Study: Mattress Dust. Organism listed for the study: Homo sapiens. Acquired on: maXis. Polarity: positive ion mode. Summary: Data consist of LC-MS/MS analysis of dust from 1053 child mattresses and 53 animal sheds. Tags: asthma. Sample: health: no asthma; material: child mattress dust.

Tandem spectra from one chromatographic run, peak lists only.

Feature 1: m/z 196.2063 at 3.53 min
mz:112.111 int:0.024; mz:114.128 int:0.275; mz:115.129 int:0.030; mz:196.205 int:1.000

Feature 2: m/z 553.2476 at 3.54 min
mz:437.229 int:0.048; mz:495.239 int:0.252; mz:496.245 int:0.142; mz:553.245 int:1.000

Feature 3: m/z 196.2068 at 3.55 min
mz:112.112 int:0.028; mz:114.128 int:0.250; mz:115.132 int:0.053; mz:196.205 int:1.000

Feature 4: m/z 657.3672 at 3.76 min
mz:657.290 int:0.035; mz:657.365 int:1.000

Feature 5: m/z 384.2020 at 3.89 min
mz:205.130 int:0.163; mz:381.687 int:0.118; mz:384.202 int:1.000

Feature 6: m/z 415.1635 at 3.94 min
mz:153.021 int:0.044; mz:171.033 int:0.062; mz:191.035 int:0.039; mz:209.048 int:0.228; mz:210.050 int:0.056; mz:227.058 int:1.000; mz:228.062 int:0.092; mz:245.068 int:0.672; mz:246.071 int:0.079; mz:263.080 int:0.306; mz:264.079 int:0.044; mz:281.088 int:0.038; mz:415.163 int:0.097

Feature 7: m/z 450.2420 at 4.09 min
mz:177.108 int:0.056; mz:233.069 int:0.058; mz:321.113 int:0.052; mz:447.241 int:0.064; mz:450.244 int:1.000

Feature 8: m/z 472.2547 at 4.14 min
mz:133.089 int:0.050; mz:469.741 int:0.069; mz:470.239 int:0.051; mz:472.256 int:1.000

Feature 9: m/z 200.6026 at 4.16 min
mz:122.949 int:0.453; mz:158.192 int:1.000

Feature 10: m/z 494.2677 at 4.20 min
mz:133.082 int:0.046; mz:144.079 int:0.049; mz:491.262 int:0.066; mz:491.755 int:0.052; mz:492.256 int:0.041; mz:494.269 int:1.000

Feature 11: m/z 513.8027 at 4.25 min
mz:133.085 int:0.782; mz:166.088 int:1.000

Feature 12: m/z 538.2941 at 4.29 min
mz:166.089 int:0.039; mz:177.110 int:0.049; mz:535.299 int:0.038; mz:535.785 int:0.037; mz:538.294 int:1.000
